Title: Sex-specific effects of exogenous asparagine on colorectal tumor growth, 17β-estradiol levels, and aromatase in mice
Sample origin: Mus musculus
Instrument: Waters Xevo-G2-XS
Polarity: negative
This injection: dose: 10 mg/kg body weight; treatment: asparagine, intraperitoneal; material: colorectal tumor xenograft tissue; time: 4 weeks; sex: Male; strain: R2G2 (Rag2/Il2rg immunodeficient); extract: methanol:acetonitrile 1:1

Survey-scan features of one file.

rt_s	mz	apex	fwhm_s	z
432	459.026	2.0e3	5	1
432	535.034	1.2e3	3	-
433	650.063	8.8e2	5	1
433	733.176	1.0e3	6	1
434	313.043	1.4e3	5	-
435	398.022	1.2e3	6	-
435	487.096	2.0e3	5	1
435	547.118	1.2e3	4	1
435	549.166	4.7e3	6	-
435	585.079	1.1e3	4	-
436	428.025	2.7e3	4	-
436	497.100	2.1e3	5	-
436	443.136	1.2e3	6	-
436	469.542	6.9e3	4	2
436	563.180	6.5e3	8	1
436	341.107	3.8e3	8	-
436	383.118	3.3e3	9	1
436	161.043	1.7e3	8	-
436	425.126	1.1e3	8	1
436	613.135	3.0e3	5	1
436	699.116	2.3e3	5	1
436	434.841	9.2e2	9	-
436	940.088	8.9e2	4	1
437	549.162	5.1e3	8	1
437	248.968	2.0e3	3	-
438	176.934	4.0e3	13	-
439	96.968	5.2e3	17	-
439	480.563	3.8e3	5	2
439	962.137	1.0e3	4	1
439	621.081	8.8e2	5	-
440	273.036	1.9e3	6	-
440	243.027	1.0e3	3	-
440	467.089	9.8e3	4	1
441	255.232	9.8e2	5	-
441	323.026	1.0e3	6	1
442	248.971	2.2e3	9	-
442	390.898	1.1e3	11	-
442	434.848	9.3e2	5	-
442	568.118	9.0e2	8	1
443	303.082	3.0e3	5	1
443	285.072	2.5e3	5	1
443	401.056	1.3e3	5	-
443	168.989	3.1e3	6	-
443	503.158	2.1e3	4	-
443	255.229	1.2e3	23	-
443	566.120	6.2e3	4	-
443	458.029	2.1e3	5	1
444	178.882	8.9e2	8	-
444	196.893	1.5e3	7	-
444	481.057	1.1e3	5	2
444	194.944	2.9e3	13	-
444	334.877	8.8e2	11	-
444	292.920	2.1e3	11	-
445	236.902	1.4e3	3	-
446	229.009	1.2e3	7	-
446	939.108	1.2e3	5	1
446	289.065	9.6e2	2	-
447	469.050	5.4e3	5	2
447	652.079	1.0e3	5	1
448	356.995	9.8e2	5	-
450	78.958	7.1e3	22	-
450	237.988	1.7e3	3	-
450	281.028	1.3e3	6	-
450	219.974	1.1e3	4	-
450	354.058	2.6e3	5	1
451	237.985	1.5e3	3	-
452	629.133	1.1e3	4	1
452	979.114	1.0e3	6	-
452	580.055	9.9e2	5	-
453	384.982	2.3e3	5	1
453	336.014	2.0e3	5	-
455	209.028	1.3e3	13	-
455	154.973	7.3e3	5	-
456	166.973	5.9e3	5	1
456	457.537	2.6e3	5	2
456	184.984	2.3e3	14	-
456	322.953	2.1e3	4	1
456	468.559	3.9e3	5	2
456	310.954	1.6e3	4	-
456	629.050	1.1e3	5	1
457	289.030	4.1e3	5	1
457	259.021	8.1e3	7	-
459	248.971	2.3e3	6	-
459	275.087	1.9e3	5	1
459	261.072	1.1e3	2	-
459	255.232	9.3e2	2	1
460	482.099	1.1e3	5	1
460	261.068	1.1e3	3	-
460	488.562	4.3e3	5	-
460	165.038	2.6e3	26	-
462	477.541	3.0e3	4	2
462	255.229	1.0e3	5	-
463	646.088	1.0e3	4	-
463	182.057	1.9e3	9	-
463	280.033	1.4e3	10	-
464	242.077	5.2e3	4	-
464	457.045	2.1e3	4	2
464	645.581	2.0e3	4	1
465	228.061	2.2e3	7	-
465	384.985	1.1e3	5	-
466	248.974	2.1e3	6	-
466	389.128	9.7e2	4	1
466	489.053	1.0e3	5	2
467	242.077	3.8e3	9	-
467	168.987	9.8e2	3	-
467	519.051	1.6e3	3	-
467	442.085	1.1e3	4	-
468	199.000	1.5e3	4	-
468	356.999	1.4e3	4	-
468	168.991	1.2e3	3	-
468	495.100	1.1e3	4	2
468	604.069	3.0e3	3	1
468	1088.780	9.2e2	3	2
468	477.549	1.8e3	4	-
468	1088.908	9.9e2	3	-
468	645.088	1.8e3	3	2
468	628.067	1.2e3	3	-
469	477.048	4.5e3	4	1
470	192.022	4.3e3	18	-
470	634.068	3.6e3	4	2
470	173.007	4.1e3	18	-
470	193.022	1.3e3	14	-
471	201.023	1.1e3	14	-
471	418.006	1.8e3	3	1
471	129.018	1.3e3	19	-
472	497.051	6.7e3	3	2
472	610.111	5.8e3	3	1
472	304.550	1.1e3	3	-
472	668.073	2.4e3	3	1
473	633.575	4.6e3	3	-
473	387.114	1.9e3	5	1
473	622.556	2.1e3	4	2
473	476.557	2.9e3	3	-
474	425.079	8.3e3	5	1
474	653.578	7.4e3	4	2
474	248.971	1.8e3	10	-
475	383.118	8.7e2	4	-
475	496.558	2.1e3	3	-
476	711.216	1.9e3	3	-
476	605.195	9.1e2	5	1
476	725.232	3.1e3	4	1
476	763.186	2.6e3	5	1
476	605.187	9.1e2	3	1
476	240.048	6.1e3	2	-
476	622.063	4.6e3	3	1
476	545.171	9.5e2	4	-
477	653.086	4.0e3	3	-
478	611.042	1.6e3	3	1
478	582.115	2.2e3	3	1
479	621.570	3.8e3	3	-
479	242.080	1.0e3	3	-
479	622.560	2.0e3	4	2
479	642.565	2.8e3	4	1
479	422.083	1.4e3	2	-
479	643.073	9.4e2	4	-
480	340.839	9.8e2	3	-
480	786.864	9.7e2	2	2
480	653.579	1.5e3	2	-
481	238.889	6.1e3	3	-
481	641.575	4.6e3	3	-
481	610.550	3.7e3	3	2
481	325.580	2.3e3	2	2
481	158.924	1.1e3	3	-
481	674.147	9.1e2	3	-
481	621.077	1.8e3	2	-
482	742.064	2.0e3	3	1
482	620.019	9.4e2	2	-
482	661.581	4.5e3	4	2
482	641.082	2.4e3	3	-
482	661.574	4.6e3	2	2
482	642.067	3.2e3	2	-
482	610.057	2.0e3	3	-
483	498.060	1.9e3	2	-
483	554.125	1.2e3	2	1
483	631.056	8.8e2	2	-
483	818.110	3.3e3	3	2
483	462.066	1.7e3	2	-
483	661.084	2.0e3	2	-
483	794.208	9.6e2	3	1
484	633.124	4.7e3	4	1
484	667.062	2.3e3	2	1
484	306.566	9.2e2	3	-
484	611.399	8.3e3	2	-
484	306.069	7.8e3	3	-
484	482.959	6.6e3	3	1
484	272.086	4.2e3	3	-
484	304.058	2.8e3	3	-
484	709.118	2.2e3	3	1
484	338.047	1.7e3	3	-
484	917.212	1.1e3	2	-
484	254.076	9.1e2	3	-
484	966.201	9.0e2	2	-
484	630.061	3.9e3	3	2
484	817.610	1.5e3	3	-
484	786.588	1.5e3	2	2
485	833.606	8.8e2	2	-
485	786.098	9.6e2	2	-
485	629.566	2.6e3	2	-
486	650.061	2.1e3	2	1
486	535.083	9.7e3	2	2
